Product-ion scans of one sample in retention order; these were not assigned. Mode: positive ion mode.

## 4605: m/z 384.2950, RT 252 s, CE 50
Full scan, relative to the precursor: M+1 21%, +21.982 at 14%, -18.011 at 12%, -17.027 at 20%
VS >60% at m/z 50.8232 66.2867 67.3043 98.3728 148.4727 161.3614 220.2838 224.8454.

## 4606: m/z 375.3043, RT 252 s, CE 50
VS >60% at m/z 113.2365 181.9464.

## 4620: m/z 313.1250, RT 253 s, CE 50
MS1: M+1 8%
VS >60% at m/z 137.0457.
S 25-60% at m/z 58.9344 135.8705 295.8834.

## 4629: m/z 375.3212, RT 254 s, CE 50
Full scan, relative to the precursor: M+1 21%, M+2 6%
VS >60% at m/z 56.9156 94.1102 219.7639 225.9757.

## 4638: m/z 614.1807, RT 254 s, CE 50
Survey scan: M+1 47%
VS >60% at m/z 496.1520 555.1685 614.1785.
S 25-60% at m/z 495.1469.
M 5-25% at m/z 116.0654 119.0594.

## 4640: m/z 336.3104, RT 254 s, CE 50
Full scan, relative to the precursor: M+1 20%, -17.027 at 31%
VS >60% at m/z 97.5928 161.0846 244.1423.

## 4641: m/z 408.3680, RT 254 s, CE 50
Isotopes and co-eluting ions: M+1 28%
VS >60% at m/z 60.8241 76.8028 81.2485 178.7441 218.7252 273.3339 319.3892 353.4225.

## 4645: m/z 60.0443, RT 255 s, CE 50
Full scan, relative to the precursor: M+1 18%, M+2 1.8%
VS >60% at m/z 60.0443.
S 25-60% at m/z 43.0178.
W <5% at m/z 42.0338.

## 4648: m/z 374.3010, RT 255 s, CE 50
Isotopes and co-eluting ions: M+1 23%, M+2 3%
VS >60% at m/z 53.3289 67.9713 170.7496 180.3848.

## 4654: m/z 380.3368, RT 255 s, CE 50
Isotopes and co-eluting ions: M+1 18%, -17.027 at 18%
VS >60% at m/z 63.4713 64.3905 97.6976 170.7153 200.1513.

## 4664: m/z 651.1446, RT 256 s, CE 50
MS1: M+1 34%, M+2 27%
VS >60% at m/z 557.1660 615.1677.
S 25-60% at m/z 482.1183 483.1288 497.1423 498.1464 542.1422.
M 5-25% at m/z 480.1026 481.1097 541.1345 592.1394 600.1493 622.8937 651.1461.

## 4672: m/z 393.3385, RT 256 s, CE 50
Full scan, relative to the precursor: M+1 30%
VS >60% at m/z 322.2529.
S 25-60% at m/z 251.1667.
M 5-25% at m/z 89.0598 201.1346 250.1594 285.7383 321.6806.

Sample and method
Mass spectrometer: Thermo Orbitrap Exploris 240
Run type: pooled QC
Run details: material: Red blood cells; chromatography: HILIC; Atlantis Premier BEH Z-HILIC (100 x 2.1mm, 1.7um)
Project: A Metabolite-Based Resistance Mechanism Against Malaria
